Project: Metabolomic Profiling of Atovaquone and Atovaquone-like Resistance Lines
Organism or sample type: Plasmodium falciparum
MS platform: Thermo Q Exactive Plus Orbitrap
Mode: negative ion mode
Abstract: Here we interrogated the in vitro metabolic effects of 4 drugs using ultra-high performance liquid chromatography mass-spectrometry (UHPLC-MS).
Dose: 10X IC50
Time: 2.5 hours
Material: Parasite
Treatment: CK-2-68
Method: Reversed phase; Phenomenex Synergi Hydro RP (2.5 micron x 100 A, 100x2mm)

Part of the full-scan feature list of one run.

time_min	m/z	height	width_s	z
11.01	376.119	1.4e5	7	1
11.02	394.124	1.5e5	6	1
11.03	276.199	5.4e5	40	-
11.03	310.170	2.7e5	30	-
11.03	282.169	1.5e5	30	1
11.03	275.203	1.2e5	38	1
11.03	213.039	1.1e5	19	-
11.04	330.168	1.0e5	7	1
11.09	428.059	3.7e5	7	1
11.09	429.370	1.6e5	23	1
11.09	693.120	1.3e5	6	1
11.09	347.054	1.2e5	7	-
11.09	444.033	9.9e4	8	-
11.12	277.087	1.4e5	7	-
11.13	373.308	4.9e5	54	1
11.13	274.203	2.6e5	32	-
11.13	306.229	1.3e5	28	-
11.14	211.059	1.3e5	7	-
11.14	116.921	1.1e5	58	-
11.15	204.028	1.2e5	6	-
11.15	451.352	1.0e5	22	-
11.17	378.188	1.4e5	36	-
11.19	211.038	2.1e5	7	-
11.19	219.087	1.7e5	33	-
11.22	279.099	1.3e5	6	-
11.23	159.066	6.4e5	7	1
11.23	143.035	1.9e5	9	-
11.23	141.056	1.8e5	39	-
11.24	219.087	1.7e5	5	-
11.24	241.070	1.2e5	7	-
11.25	218.103	2.6e5	8	1
11.26	368.154	1.3e5	50	-
11.27	141.056	2.0e5	2	-
11.29	324.216	1.1e5	25	-
11.34	116.035	1.6e5	33	-
11.38	262.130	1.6e5	42	1
11.38	231.019	1.1e5	39	-
11.38	116.973	1.1e5	52	-
11.39	361.046	1.9e5	6	1
11.39	345.276	1.6e5	116	-
11.42	327.038	3.5e5	36	-
11.42	155.033	2.6e5	36	-
11.42	246.038	1.2e5	36	-
11.43	172.098	6.9e5	42	-
11.43	321.232	1.2e5	53	1
11.44	209.059	2.4e5	40	1
11.44	232.119	2.3e5	56	-
11.46	204.124	2.6e5	57	-
11.50	261.134	1.3e5	34	1
11.50	333.055	9.9e4	34	-
11.56	151.061	2.9e5	6	-
11.56	265.032	1.0e5	7	-
11.58	510.219	1.8e5	7	-
11.63	251.051	5.5e5	33	-
11.63	200.166	4.1e5	34	1
11.63	141.056	4.0e5	31	-
11.63	173.082	3.8e5	41	-
11.63	263.007	2.7e5	37	-
11.63	352.159	2.6e5	29	1
11.63	230.176	2.5e5	33	1
11.63	216.161	2.4e5	31	-
11.63	289.214	2.3e5	45	-
11.63	229.192	1.8e5	31	-
11.63	186.114	1.7e5	35	-
11.63	355.069	1.6e5	30	-
11.63	189.077	1.5e5	13	-
11.63	213.075	1.4e5	33	-
11.63	235.119	1.3e5	55	-
11.63	291.039	1.1e5	28	-
11.63	265.003	1.1e5	38	-
11.63	205.072	1.1e5	51	-
11.63	265.169	9.1e4	38	-
11.64	279.083	2.0e5	30	-
11.68	359.158	1.9e5	7	1
11.69	273.066	3.8e5	30	-
11.69	217.108	1.4e5	53	-
11.70	151.061	2.6e5	3	-
11.71	283.055	1.3e5	6	-
11.72	260.150	1.2e5	32	-
11.72	180.067	9.6e4	7	-
11.73	174.114	1.3e5	55	-
11.73	211.059	9.4e4	17	-
11.74	368.108	9.9e4	5	-
11.76	346.126	6.9e5	7	1
11.76	194.095	6.5e5	42	-
11.76	138.020	3.4e5	7	1
11.76	183.028	3.3e5	16	-
11.76	114.093	3.2e5	27	-
11.76	151.061	2.5e5	5	1
11.76	131.071	2.4e5	17	-
11.76	154.087	2.3e5	23	-
11.76	196.093	2.1e5	41	-
11.76	246.135	2.1e5	36	-
11.76	389.168	1.9e5	5	1
11.76	177.077	1.6e5	28	-
11.76	228.197	1.0e5	21	-
11.76	204.122	1.0e5	24	-
11.76	243.171	9.8e4	8	-
11.77	330.061	1.1e5	5	-
11.78	224.127	1.1e5	20	-
11.79	247.057	7.0e5	6	1
11.79	279.021	2.4e5	4	-
11.79	162.931	1.5e5	4	-
11.79	232.995	1.1e5	4	-
11.79	355.008	9.6e4	3	-
11.79	153.016	9.5e4	20	-
11.80	134.034	2.3e5	2	-
11.80	175.061	2.2e5	3	-
11.80	285.070	2.1e5	5	1
11.80	161.046	1.9e5	6	-
11.80	395.043	1.5e5	3	-
11.80	304.079	1.3e5	6	-
11.80	299.050	1.2e5	3	-
11.80	154.012	1.2e5	4	-
11.80	229.047	1.0e5	6	-
11.81	333.026	1.0e5	5	-
11.82	550.108	1.3e5	13	1
11.82	159.013	1.3e5	3	1
11.82	132.014	1.1e5	5	-
11.82	132.045	9.9e4	4	-
11.83	133.014	6.0e5	5	-
11.83	175.012	5.5e5	3	-
11.83	275.961	4.4e5	3	-
11.83	374.065	4.1e5	16	1
11.83	273.013	2.6e5	16	1
11.83	151.061	2.3e5	14	-
11.83	175.101	9.1e4	9	-
11.84	275.961	4.9e5	5	-
11.84	134.034	4.3e5	10	-
11.84	174.994	2.5e5	3	-
11.84	174.707	2.3e5	9	-
11.84	133.027	1.7e5	12	-
11.84	221.039	1.2e5	13	-
11.84	175.365	1.1e5	10	-
11.85	175.077	2.6e5	3	-
11.85	272.967	2.6e5	13	-
11.85	132.046	1.7e5	9	-
11.85	175.003	1.5e5	6	-
11.85	318.094	1.3e5	8	1
11.85	354.087	1.2e5	9	-
11.85	351.147	9.9e4	10	-
11.86	175.057	2.6e5	9	1
11.87	451.132	2.2e5	7	1
11.87	132.015	1.6e5	5	-
11.87	175.083	1.4e5	5	-
11.88	175.065	1.6e5	9	-
11.88	528.126	1.1e5	7	1
11.88	879.210	1.0e5	7	1
11.90	127.466	4.4e5	10	-
11.90	116.929	4.0e5	2	-
11.90	650.280	1.4e5	7	1
11.90	175.367	1.0e5	10	-
11.91	527.123	5.2e5	9	-
11.91	332.147	4.6e5	8	-
11.91	121.030	3.1e5	3	-
11.91	703.167	1.3e5	6	-
11.91	276.965	1.1e5	13	-
11.91	356.103	9.2e4	7	-
11.93	474.236	1.8e5	10	-
11.93	508.190	1.7e5	7	1
11.93	351.014	9.3e4	7	-
11.94	174.994	2.8e5	8	-
11.94	132.015	1.7e5	3	-
11.94	276.960	1.5e5	13	-
11.94	116.007	1.3e5	9	-
11.94	161.046	1.2e5	3	-
11.95	549.105	6.4e5	14	-
11.95	175.003	1.3e5	5	-
11.95	175.070	1.3e5	9	-
11.96	175.059	5.8e5	3	-
11.96	725.149	2.5e5	13	-
11.96	201.032	2.5e5	12	-
11.97	175.019	2.8e5	2	-
11.97	741.114	2.2e5	13	1
11.97	275.965	1.6e5	5	-
11.97	175.079	1.3e5	6	-
11.97	747.131	1.3e5	9	1
11.97	174.988	1.2e5	11	-
11.97	275.962	4.7e5	5	-
11.97	147.030	3.8e5	14	1
11.97	571.087	2.5e5	9	1
11.97	565.070	2.0e5	16	-
11.97	132.046	1.2e5	5	-
11.97	586.310	1.0e5	16	-
11.97	449.048	9.6e4	11	-
11.97	449.056	9.0e4	12	-
11.98	152.072	1.9e5	8	-
11.99	162.931	1.4e5	8	-
12.00	127.001	1.2e5	4	-
12.01	204.942	1.2e5	9	-
12.02	147.030	4.2e5	6	-
12.02	285.071	3.3e5	10	1
12.02	360.142	2.0e5	7	1
12.02	389.027	1.4e5	19	-
12.02	154.012	1.2e5	12	-
12.03	299.050	9.0e4	7	-
12.04	197.018	3.9e5	12	-
12.04	243.023	1.4e5	11	-
12.04	301.065	1.2e5	9	-
12.05	395.043	1.9e5	8	1
12.05	247.174	1.4e5	14	-
12.05	333.026	1.1e5	12	-
12.05	243.062	1.1e5	8	-
12.05	159.030	1.0e5	12	-
12.05	204.121	9.9e4	10	-
12.05	132.923	9.6e4	13	-
12.06	261.073	6.8e5	8	1
12.07	263.007	1.7e5	13	-
12.07	355.007	1.0e5	8	-
12.07	294.995	9.4e4	9	-
12.08	279.021	3.5e5	9	1
12.08	245.114	3.3e5	7	1
12.08	151.061	2.7e5	8	-
12.08	157.051	1.9e5	12	-
12.08	232.995	1.8e5	9	-
12.08	185.082	1.3e5	9	-
12.08	183.027	1.2e5	9	-
12.08	117.929	1.1e5	20	-
12.08	224.127	9.4e4	12	-
12.09	194.095	5.2e5	11	1
12.09	261.055	2.0e5	6	1
12.10	197.080	4.4e5	10	-
12.10	373.308	4.4e5	9	1
12.10	114.093	4.2e5	13	1
12.10	273.066	1.8e5	10	1
12.11	204.124	2.6e5	48	1
12.12	170.052	2.2e5	48	1
12.12	229.192	1.6e5	14	-
12.14	598.212	1.4e5	8	1
12.14	203.018	1.0e5	16	-
12.15	229.047	3.7e5	8	1
12.15	269.039	3.3e5	7	1
12.15	141.056	1.9e5	11	-
12.15	358.126	1.4e5	12	1
12.18	132.998	1.7e5	4	-
12.19	180.016	1.3e5	9	-
12.19	444.210	1.1e5	7	1
12.21	181.013	5.7e5	8	-
12.21	161.006	5.5e5	11	1
12.21	230.982	4.8e5	10	-
12.21	159.011	4.6e5	16	1
12.21	331.040	3.2e5	8	1
12.21	243.049	2.5e5	11	1
12.21	309.058	2.1e5	17	-
12.21	259.044	1.8e5	9	-
12.21	160.010	1.4e5	11	-
12.21	311.000	1.2e5	6	-
12.22	182.046	6.3e5	7	1
12.22	245.947	3.7e5	9	1
12.22	267.036	3.6e5	6	1
12.22	264.049	1.8e5	8	-
12.22	190.973	1.5e5	9	-
12.22	201.002	1.3e5	9	-
12.22	158.014	1.2e5	15	-
12.22	338.050	1.2e5	5	-
12.23	232.940	2.4e5	8	-
12.23	154.996	1.8e5	9	-
12.23	312.986	9.5e4	12	-
12.24	236.999	4.4e5	11	-
12.24	417.200	1.7e5	6	1
12.24	123.033	1.3e5	6	-
12.25	133.001	1.0e5	7	-
12.28	133.003	1.0e5	2	-
12.30	129.020	1.1e5	9	-
12.31	151.061	2.7e5	10	-
12.31	178.973	1.3e5	37	-
12.31	653.331	9.4e4	7	1
12.32	191.093	5.3e5	20	1
12.32	233.047	2.0e5	7	-
12.32	167.033	1.8e5	7	-
12.33	185.043	5.5e5	31	1
12.33	303.229	1.4e5	18	-
12.33	161.082	1.0e5	30	-
12.34	152.072	2.1e5	6	1
12.34	171.028	1.6e5	33	-
12.35	286.141	1.1e5	6	-
12.36	243.208	9.5e4	15	-
12.37	310.169	9.5e4	33	-
12.38	209.005	9.7e4	31	-
12.39	171.066	3.4e5	13	1
12.40	117.019	1.9e5	20	-
12.40	272.223	1.7e5	15	1
12.40	151.040	1.1e5	9	-
12.41	440.252	2.5e5	6	1
12.41	155.033	2.0e5	33	-
12.41	282.208	1.4e5	14	-
12.41	282.169	1.1e5	17	-
12.41	610.271	1.1e5	9	1
12.41	125.061	1.0e5	9	-
12.43	302.100	4.3e5	6	1
12.44	474.185	2.7e5	7	1
12.44	156.991	1.0e5	46	-
12.45	245.114	4.0e5	7	1
12.45	227.104	1.4e5	7	-
12.45	201.169	1.4e5	17	-
12.45	216.161	1.3e5	31	1
12.45	147.047	1.0e5	22	-
12.46	373.308	3.4e5	30	1
12.46	210.150	2.6e5	20	-
12.47	127.001	6.1e5	35	1
12.47	276.199	3.0e5	31	-
12.47	174.114	1.4e5	33	-
12.47	235.119	1.3e5	33	-
12.48	173.130	9.8e4	32	-
12.49	234.135	1.7e5	39	-
12.50	191.073	1.7e5	11	-
12.51	299.006	4.3e5	31	-
12.51	305.023	1.4e5	30	-
12.52	223.020	6.8e5	32	-
12.52	289.214	2.4e5	49	-
12.52	217.108	1.8e5	36	-
12.52	261.055	1.7e5	7	1
12.52	236.024	1.4e5	7	-
12.52	219.087	1.0e5	33	-
12.52	343.261	9.2e4	21	-
12.57	259.130	3.2e5	6	1
12.57	246.135	2.0e5	34	-
12.57	357.276	1.9e5	25	-
12.57	259.203	1.8e5	18	1
12.57	174.041	1.5e5	7	-
12.57	274.203	1.5e5	37	-
12.58	127.040	1.2e5	26	-
12.59	147.066	4.5e5	17	1
12.59	157.051	2.5e5	14	-
12.59	157.123	2.1e5	144	-
12.59	175.098	1.1e5	28	-
12.59	135.045	1.1e5	32	-
12.60	343.076	3.8e5	7	1
12.60	283.055	1.2e5	6	-
12.60	359.041	9.3e4	7	-
12.66	159.066	5.9e5	19	1
12.66	236.971	1.7e5	101	-
12.67	173.046	4.1e5	11	-
12.67	131.035	2.6e5	11	-
12.67	161.046	2.4e5	16	-
12.67	257.078	1.5e5	5	-
12.69	327.038	2.2e5	30	-
12.69	279.083	9.8e4	30	-
12.69	372.171	9.0e4	31	-
12.70	296.184	4.7e5	32	-
12.70	234.976	4.4e5	136	-
12.70	150.056	4.1e5	27	-
12.70	244.192	3.6e5	24	1
12.70	251.051	3.6e5	31	-
12.70	227.090	3.4e5	12	1
12.70	243.062	3.0e5	6	1
12.70	202.988	2.9e5	32	-
12.70	151.061	2.8e5	34	-
12.70	202.109	2.6e5	18	1
12.70	155.002	2.3e5	48	-
12.70	112.041	2.0e5	8	-
12.70	273.066	1.7e5	31	-
12.70	180.088	1.7e5	186	-
12.70	280.132	1.5e5	13	-
12.70	201.026	1.4e5	97	-
12.70	213.075	1.4e5	33	-
12.70	262.130	1.3e5	25	-
12.70	238.085	1.3e5	12	-
12.70	199.059	1.3e5	19	-
12.70	186.077	1.2e5	11	-
12.70	292.096	1.1e5	8	-
12.70	228.124	1.1e5	12	-
12.70	194.044	9.4e4	8	-
12.76	248.999	1.8e5	5	-
12.77	227.017	2.6e5	5	-
12.77	211.023	2.3e5	4	-
12.77	242.982	2.2e5	4	-
12.77	313.018	1.9e5	4	-
12.77	290.198	1.4e5	31	-
12.78	175.061	1.5e5	20	-
12.78	188.093	1.0e5	10	-
12.78	299.029	9.1e4	6	-
12.80	244.939	1.5e5	4	-
12.81	376.136	4.5e5	6	1
12.81	275.034	1.0e5	6	-
12.83	844.360	2.2e5	9	1
12.83	349.027	1.2e5	10	-
12.84	649.092	1.8e5	12	1
12.85	316.060	1.6e5	9	2
12.85	928.212	1.4e5	6	2
12.85	332.110	1.1e5	7	-
12.86	917.221	6.1e5	5	2
12.86	417.199	3.3e5	7	1
12.86	630.118	1.2e5	9	2
12.86	324.042	1.2e5	11	2
12.88	316.115	3.1e5	7	1
12.88	200.056	3.0e5	6	1
12.88	635.121	9.9e4	10	-
12.89	246.062	1.9e5	7	1
12.89	128.035	9.4e4	51	-
12.90	158.082	2.8e5	22	-
12.91	175.025	2.6e5	7	-
12.93	281.112	1.9e5	7	1
12.93	391.136	1.2e5	5	1
12.93	655.109	9.2e4	16	-
12.94	230.067	1.3e5	6	-
12.95	358.055	1.3e5	7	-
12.97	275.089	6.6e5	5	1
12.97	160.936	3.1e5	38	-
12.97	228.052	1.5e5	6	-
